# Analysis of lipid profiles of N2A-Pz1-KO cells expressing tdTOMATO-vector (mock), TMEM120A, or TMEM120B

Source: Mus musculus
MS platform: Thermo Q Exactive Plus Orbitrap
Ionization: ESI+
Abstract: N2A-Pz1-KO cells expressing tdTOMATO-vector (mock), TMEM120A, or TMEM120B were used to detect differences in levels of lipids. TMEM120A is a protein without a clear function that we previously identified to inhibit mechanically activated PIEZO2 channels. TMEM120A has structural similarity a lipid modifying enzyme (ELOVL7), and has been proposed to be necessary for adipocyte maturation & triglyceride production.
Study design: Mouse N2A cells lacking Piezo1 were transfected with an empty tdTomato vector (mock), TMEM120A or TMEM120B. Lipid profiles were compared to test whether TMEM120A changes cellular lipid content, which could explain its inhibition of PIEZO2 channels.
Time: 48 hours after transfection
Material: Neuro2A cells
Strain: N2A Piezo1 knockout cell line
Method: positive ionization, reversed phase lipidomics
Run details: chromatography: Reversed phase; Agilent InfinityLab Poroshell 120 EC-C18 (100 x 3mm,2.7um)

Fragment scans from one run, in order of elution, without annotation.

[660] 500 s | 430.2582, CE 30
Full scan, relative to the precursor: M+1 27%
[[75.0002,2%]|[88.1125,100%]|[98.9845,30%]|[208.9527,6%]|[210.9502,3%]|[320.9179,2%]]

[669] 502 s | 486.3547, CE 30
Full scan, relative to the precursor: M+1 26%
[[88.1126,100%]]

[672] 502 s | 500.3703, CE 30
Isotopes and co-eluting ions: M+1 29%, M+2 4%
[[60.0815,3%]|[102.1280,100%]]

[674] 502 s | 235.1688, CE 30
[[57.0707,8%]|[90.9480,2%]|[132.9581,100%]|[150.9686,93%]|[155.9738,4%]|[174.9682,5%]|[175.0045,8%]|[179.1063,11%]|[192.9790,11%]|[192.9996,4%]|[193.0157,7%]|[235.1687,58%]]

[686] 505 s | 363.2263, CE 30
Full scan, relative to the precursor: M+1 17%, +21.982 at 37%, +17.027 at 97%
[[57.0706,5%]|[68.9975,2%]|[111.0078,3%]|[129.0182,100%]|[130.0216,52%]|[131.0225,51%]|[139.0025,3%]|[140.0057,2%]|[141.0071,3%]|[157.0128,7%]|[158.0160,5%]|[159.0174,5%]|[185.0806,43%]|[186.0839,43%]|[187.0855,52%]|[260.1574,3%]|[261.1594,6%]]

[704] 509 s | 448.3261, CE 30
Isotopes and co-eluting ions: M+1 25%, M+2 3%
[[88.1125,100%]]

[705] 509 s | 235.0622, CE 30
[[57.0706,3%]|[90.9480,2%]|[132.9581,100%]|[150.9686,93%]|[152.9687,2%]|[155.9738,4%]|[173.9847,2%]|[174.9683,4%]|[175.0044,7%]|[179.1064,5%]|[192.9791,11%]|[192.9998,3%]|[193.0157,6%]]

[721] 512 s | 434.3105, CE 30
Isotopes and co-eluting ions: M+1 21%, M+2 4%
[[74.0970,100%]|[98.9845,4%]]

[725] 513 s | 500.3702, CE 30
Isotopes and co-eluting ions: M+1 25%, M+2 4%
[[60.0816,3%]|[102.1280,100%]]

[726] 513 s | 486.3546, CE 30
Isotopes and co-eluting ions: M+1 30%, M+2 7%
[[88.1125,100%]]

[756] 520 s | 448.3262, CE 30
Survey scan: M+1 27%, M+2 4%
[[88.1125,100%]]

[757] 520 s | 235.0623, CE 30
[[132.9581,100%]|[150.9686,97%]|[155.9736,4%]|[174.9682,4%]|[175.0045,8%]|[179.1060,3%]|[192.9789,11%]|[192.9996,4%]|[193.0157,6%]]

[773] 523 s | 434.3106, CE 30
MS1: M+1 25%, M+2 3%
[[74.0970,100%]|[97.0361,2%]|[98.9845,7%]]

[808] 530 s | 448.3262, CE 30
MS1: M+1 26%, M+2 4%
[[71.5037,3%]|[88.1125,100%]]

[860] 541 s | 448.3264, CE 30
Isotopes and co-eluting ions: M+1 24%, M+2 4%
[[88.1125,100%]]

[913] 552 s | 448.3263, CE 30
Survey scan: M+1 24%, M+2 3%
[[88.1125,100%]]

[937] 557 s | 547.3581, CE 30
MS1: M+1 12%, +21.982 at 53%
[[60.0815,3%]|[86.0969,9%]|[87.1001,3%]|[97.0362,4%]|[104.1073,3%]|[124.9999,5%]|[167.9798,2%]|[184.0730,100%]|[185.0767,21%]|[486.2059,7%]|[547.3548,4%]]

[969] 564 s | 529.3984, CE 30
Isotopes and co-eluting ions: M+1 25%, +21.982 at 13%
[[86.0969,8%]|[93.0703,2%]|[125.0000,3%]|[184.0730,100%]|[387.2890,2%]|[388.2919,18%]|[529.3974,3%]]

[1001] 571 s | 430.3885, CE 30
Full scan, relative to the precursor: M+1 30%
[[57.0708,2%]|[88.1126,9%]|[98.9845,4%]|[311.2937,100%]|[430.3880,36%]]

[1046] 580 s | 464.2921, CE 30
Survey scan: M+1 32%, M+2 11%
[[60.0815,4%]|[88.1125,3%]|[102.1280,100%]|[171.1376,24%]]

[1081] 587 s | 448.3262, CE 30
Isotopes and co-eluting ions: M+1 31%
[[88.1125,100%]|[97.0384,3%]]

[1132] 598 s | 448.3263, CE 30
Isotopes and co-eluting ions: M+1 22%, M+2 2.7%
[[88.1126,100%]]

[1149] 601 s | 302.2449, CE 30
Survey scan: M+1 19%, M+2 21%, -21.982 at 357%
[[57.0704,2%]|[63.0126,2%]|[80.8713,2%]|[88.0760,3%]|[97.0339,4%]|[97.0403,2%]|[102.1275,2%]|[105.0335,4%]|[119.0854,5%]|[131.1207,2%]|[163.0749,6%]|[173.1150,2%]|[232.9612,2%]|[235.9674,2%]|[302.2444,100%]]

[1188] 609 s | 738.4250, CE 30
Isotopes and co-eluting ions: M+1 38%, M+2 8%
[[60.0815,5%]|[102.1280,100%]|[184.0728,3%]]

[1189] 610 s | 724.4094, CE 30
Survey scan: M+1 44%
[[88.1125,100%]]

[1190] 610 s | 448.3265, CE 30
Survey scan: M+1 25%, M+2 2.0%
[[88.1125,100%]]

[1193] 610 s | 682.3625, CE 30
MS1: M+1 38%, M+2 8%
[[57.0706,2%]|[86.0970,6%]|[97.0357,3%]|[124.9999,4%]|[184.0731,100%]|[337.0255,6%]|[393.0841,2%]|[469.1181,2%]|[525.1806,9%]|[581.2415,15%]|[637.3037,16%]|[650.4371,13%]]

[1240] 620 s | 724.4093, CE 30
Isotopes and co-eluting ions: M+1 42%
[[88.1125,100%]|[97.0363,3%]|[184.0734,4%]]

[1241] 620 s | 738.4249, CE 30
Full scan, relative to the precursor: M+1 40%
[[60.0816,5%]|[97.0378,2%]|[102.1281,100%]|[184.0731,4%]]

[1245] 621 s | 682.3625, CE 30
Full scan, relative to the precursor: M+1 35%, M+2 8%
[[60.0815,2%]|[86.0970,5%]|[97.0343,4%]|[184.0485,2%]|[184.0730,100%]|[337.0244,2%]|[393.0843,2%]|[525.1777,6%]|[581.2418,9%]|[637.3058,8%]|[650.4369,11%]]

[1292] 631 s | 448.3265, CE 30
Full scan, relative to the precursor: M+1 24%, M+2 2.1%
[[88.1125,100%]|[102.1281,2%]]

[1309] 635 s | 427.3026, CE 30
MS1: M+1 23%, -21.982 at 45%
[[88.1126,3%]|[97.0336,5%]|[97.0400,5%]|[102.1279,2%]|[110.9647,2%]|[128.8429,2%]|[189.1209,3%]|[228.2882,2%]|[235.8864,2%]|[274.2355,2%]|[324.3264,5%]|[427.3025,100%]]

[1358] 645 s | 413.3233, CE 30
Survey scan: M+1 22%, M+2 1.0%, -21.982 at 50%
[[88.1126,1%]|[413.3230,100%]]

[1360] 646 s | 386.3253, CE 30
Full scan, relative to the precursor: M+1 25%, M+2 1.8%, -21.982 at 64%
[[85.9450,1%]|[88.1123,2%]|[97.0391,5%]|[102.1279,2%]|[317.9087,2%]|[386.3251,100%]]

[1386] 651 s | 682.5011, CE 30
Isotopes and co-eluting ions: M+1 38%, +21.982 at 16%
[[86.0969,7%]|[124.9996,2%]|[184.0730,100%]|[650.4746,14%]]

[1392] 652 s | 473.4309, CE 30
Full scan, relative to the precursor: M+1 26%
[[72.0659,3%]|[88.1125,100%]]

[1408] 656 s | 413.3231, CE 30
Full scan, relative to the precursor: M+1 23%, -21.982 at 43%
[[413.3229,100%]|[413.4382,1%]]

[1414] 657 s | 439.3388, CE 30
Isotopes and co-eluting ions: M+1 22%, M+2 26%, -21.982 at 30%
[[88.1124,1%]|[97.0369,1%]|[439.3376,100%]]

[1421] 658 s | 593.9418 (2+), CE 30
[[85.3279,5%]|[89.0602,11%]|[97.0335,10%]|[97.0399,13%]|[133.0858,17%]|[201.3566,9%]|[245.1779,6%]|[288.7450,6%]|[288.9097,17%]|[300.9094,8%]|[306.9194,20%]|[318.9200,15%]|[322.9140,17%]|[347.9206,12%]|[365.9344,7%]|[447.8485,18%]|[474.8717,33%]|[492.8164,8%]|[492.8810,100%]|[513.3380,6%]|[533.8817,41%]|[545.9159,5%]|[546.6699,6%]|[551.8958,80%]|[562.3495,8%]|[565.9108,8%]|[569.9097,8%]|[768.4005,6%]|[948.8191,7%]|[1035.9050,7%]]

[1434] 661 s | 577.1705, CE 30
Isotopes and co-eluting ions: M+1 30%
[[132.0808,3%]|[174.1274,100%]]
